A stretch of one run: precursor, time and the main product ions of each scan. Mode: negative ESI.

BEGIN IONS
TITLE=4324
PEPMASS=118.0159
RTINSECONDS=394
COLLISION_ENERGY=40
66.0098 7
74.0249 9
90.0098 31
100.9260 93
118.0160 100
END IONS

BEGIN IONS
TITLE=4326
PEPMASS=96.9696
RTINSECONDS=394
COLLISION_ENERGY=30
78.9591 100
96.9699 65
END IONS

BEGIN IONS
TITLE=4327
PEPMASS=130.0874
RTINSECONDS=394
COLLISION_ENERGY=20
73.9414 3
130.0873 100
END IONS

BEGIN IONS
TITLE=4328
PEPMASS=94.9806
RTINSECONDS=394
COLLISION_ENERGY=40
76.9700 100
79.9570 5
94.9807 73
END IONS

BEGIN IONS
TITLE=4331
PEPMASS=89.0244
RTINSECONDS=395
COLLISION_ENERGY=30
71.0140 2
89.0244 100
END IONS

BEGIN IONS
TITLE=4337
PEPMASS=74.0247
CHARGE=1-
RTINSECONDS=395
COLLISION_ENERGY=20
74.0249 100
END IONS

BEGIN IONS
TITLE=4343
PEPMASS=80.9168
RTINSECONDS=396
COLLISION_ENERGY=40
80.9169 100
END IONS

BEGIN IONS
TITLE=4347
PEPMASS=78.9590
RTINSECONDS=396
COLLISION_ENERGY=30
78.9189 50
78.9591 100
79.0176 22
END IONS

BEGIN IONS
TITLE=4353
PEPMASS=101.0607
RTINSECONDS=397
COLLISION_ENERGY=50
92.0376 13
101.0609 100
END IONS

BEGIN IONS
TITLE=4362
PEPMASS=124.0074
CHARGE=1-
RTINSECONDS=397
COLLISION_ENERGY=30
64.9124 5
79.9573 37
124.0074 100
END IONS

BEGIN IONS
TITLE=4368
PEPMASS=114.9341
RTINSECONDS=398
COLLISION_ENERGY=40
71.0139 57
97.9313 20
114.9341 100
END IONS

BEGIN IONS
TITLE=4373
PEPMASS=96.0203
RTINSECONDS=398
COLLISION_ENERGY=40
51.5285 3
58.2755 3
78.9592 7
96.0204 100
END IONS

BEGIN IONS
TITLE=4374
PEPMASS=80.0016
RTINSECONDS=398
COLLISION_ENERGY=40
62.3164 3
80.0017 100
END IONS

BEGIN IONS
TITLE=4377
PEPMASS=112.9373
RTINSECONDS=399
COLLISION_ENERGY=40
68.9958 21
79.9574 10
112.9374 100
END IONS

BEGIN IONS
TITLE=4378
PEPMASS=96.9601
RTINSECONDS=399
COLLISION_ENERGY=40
78.9591 100
96.9603 57
END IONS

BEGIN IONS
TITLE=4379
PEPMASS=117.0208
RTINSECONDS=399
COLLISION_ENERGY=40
99.9259 100
117.0206 13
END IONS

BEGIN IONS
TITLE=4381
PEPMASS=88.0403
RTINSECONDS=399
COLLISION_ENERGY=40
88.0404 100
END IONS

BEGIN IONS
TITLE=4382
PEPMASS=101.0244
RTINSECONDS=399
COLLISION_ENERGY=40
55.0190 100
END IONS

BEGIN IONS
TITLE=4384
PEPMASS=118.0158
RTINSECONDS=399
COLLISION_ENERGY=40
66.0099 8
74.0248 12
90.0098 27
100.9259 100
118.0159 92
END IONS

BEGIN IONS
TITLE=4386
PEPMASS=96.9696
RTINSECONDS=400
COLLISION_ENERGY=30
78.9591 100
96.9699 67
END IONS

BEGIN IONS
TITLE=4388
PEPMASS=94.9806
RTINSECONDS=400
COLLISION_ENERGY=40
76.9701 100
94.9808 93
END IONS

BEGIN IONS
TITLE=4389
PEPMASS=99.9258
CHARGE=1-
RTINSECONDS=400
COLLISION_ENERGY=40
63.5291 6
63.7407 7
76.6499 7
92.4284 7
96.0279 6
99.9258 100
END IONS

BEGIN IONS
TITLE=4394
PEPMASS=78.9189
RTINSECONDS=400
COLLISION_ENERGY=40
55.2763 5
69.0522 5
74.8930 5
78.9189 100
END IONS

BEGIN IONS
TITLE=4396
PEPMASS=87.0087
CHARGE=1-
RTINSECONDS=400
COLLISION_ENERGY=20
66.5788 5
87.0088 100
END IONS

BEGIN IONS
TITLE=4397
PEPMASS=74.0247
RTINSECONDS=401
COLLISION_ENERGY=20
74.0248 100
END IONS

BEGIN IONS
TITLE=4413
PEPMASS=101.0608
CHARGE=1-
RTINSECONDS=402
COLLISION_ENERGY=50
63.0373 16
101.0606 100
END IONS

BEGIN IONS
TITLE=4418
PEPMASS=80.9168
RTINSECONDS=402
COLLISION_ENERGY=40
80.9169 100
80.9652 8
81.0048 7
END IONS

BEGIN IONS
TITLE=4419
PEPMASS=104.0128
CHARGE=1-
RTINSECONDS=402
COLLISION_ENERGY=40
57.5301 6
87.4476 5
104.0130 100
END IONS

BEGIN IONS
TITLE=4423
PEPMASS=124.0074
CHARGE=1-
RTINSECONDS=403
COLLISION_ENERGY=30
52.9490 5
79.9573 34
124.0073 100
END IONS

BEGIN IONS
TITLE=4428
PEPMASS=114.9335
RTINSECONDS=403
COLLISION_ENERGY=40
71.0139 43
97.9314 21
114.9340 100
END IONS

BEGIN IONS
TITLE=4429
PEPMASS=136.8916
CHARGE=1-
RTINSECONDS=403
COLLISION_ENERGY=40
78.9592 2
99.9263 5
136.8920 100
END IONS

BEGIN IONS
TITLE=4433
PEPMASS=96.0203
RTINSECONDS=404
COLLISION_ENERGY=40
62.1166 3
78.9590 7
79.7893 2
96.0204 100
END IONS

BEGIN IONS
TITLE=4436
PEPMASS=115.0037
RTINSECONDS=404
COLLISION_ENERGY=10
71.0139 100
115.0039 52
END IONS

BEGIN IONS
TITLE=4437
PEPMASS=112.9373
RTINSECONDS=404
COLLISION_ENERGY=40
68.9958 68
79.9576 15
112.9374 100
END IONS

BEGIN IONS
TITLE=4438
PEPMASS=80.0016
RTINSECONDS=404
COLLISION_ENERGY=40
64.7683 3
80.0016 100
END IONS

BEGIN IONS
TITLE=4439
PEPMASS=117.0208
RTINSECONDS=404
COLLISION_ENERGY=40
99.9259 100
117.0207 17
END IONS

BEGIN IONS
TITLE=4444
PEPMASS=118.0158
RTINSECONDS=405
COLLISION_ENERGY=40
56.0651 4
66.0098 8
74.0247 12
90.0099 30
100.9261 87
118.0160 100
END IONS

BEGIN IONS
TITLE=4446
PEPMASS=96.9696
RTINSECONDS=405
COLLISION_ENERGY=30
78.9591 100
96.9699 59
END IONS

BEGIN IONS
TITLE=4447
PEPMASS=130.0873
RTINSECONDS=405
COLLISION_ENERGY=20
115.8368 3
130.0876 100
END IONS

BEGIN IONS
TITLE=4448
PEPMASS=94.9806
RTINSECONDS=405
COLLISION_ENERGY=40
76.9701 97
88.9163 7
94.9807 100
END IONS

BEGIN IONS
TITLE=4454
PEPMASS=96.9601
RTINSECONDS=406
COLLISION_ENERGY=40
78.9592 100
96.9604 50
END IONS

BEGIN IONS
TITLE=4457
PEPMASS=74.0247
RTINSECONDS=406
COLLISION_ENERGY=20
74.0248 100
END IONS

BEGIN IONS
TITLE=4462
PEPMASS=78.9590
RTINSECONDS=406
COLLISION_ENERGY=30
52.9057 2
58.5654 2
78.9590 100
END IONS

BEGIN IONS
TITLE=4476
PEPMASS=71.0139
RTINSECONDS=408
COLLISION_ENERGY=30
54.1076 8
71.0138 100
END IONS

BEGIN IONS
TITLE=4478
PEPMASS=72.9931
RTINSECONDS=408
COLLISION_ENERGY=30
72.9932 11
73.0296 100
END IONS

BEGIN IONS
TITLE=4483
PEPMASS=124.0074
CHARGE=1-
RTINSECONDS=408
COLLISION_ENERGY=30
79.9575 30
80.9649 5
113.1240 5
124.0074 100
END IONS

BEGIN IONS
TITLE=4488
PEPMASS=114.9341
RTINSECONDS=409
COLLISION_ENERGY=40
71.0138 54
97.9313 21
114.9342 100
END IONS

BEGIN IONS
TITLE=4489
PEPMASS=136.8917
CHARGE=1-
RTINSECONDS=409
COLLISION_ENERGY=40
53.0819 2
57.0434 2
66.0098 3
79.9574 3
80.0670 2
93.0346 3
99.9256 3
136.8919 100
END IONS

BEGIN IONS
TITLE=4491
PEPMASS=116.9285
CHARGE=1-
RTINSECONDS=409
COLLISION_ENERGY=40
74.0249 14
90.0100 11
100.9261 100
END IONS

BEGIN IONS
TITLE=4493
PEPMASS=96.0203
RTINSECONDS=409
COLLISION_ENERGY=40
56.0207 3
78.9592 5
96.0203 100
END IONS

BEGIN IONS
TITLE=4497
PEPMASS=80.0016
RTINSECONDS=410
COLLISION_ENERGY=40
51.6646 3
57.0637 3
59.1198 3
80.0017 100
END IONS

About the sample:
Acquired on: Thermo Orbitrap Exploris 120
Preparation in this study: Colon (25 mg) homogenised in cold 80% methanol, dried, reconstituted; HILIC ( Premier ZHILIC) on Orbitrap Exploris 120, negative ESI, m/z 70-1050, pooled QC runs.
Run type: pooled QC
This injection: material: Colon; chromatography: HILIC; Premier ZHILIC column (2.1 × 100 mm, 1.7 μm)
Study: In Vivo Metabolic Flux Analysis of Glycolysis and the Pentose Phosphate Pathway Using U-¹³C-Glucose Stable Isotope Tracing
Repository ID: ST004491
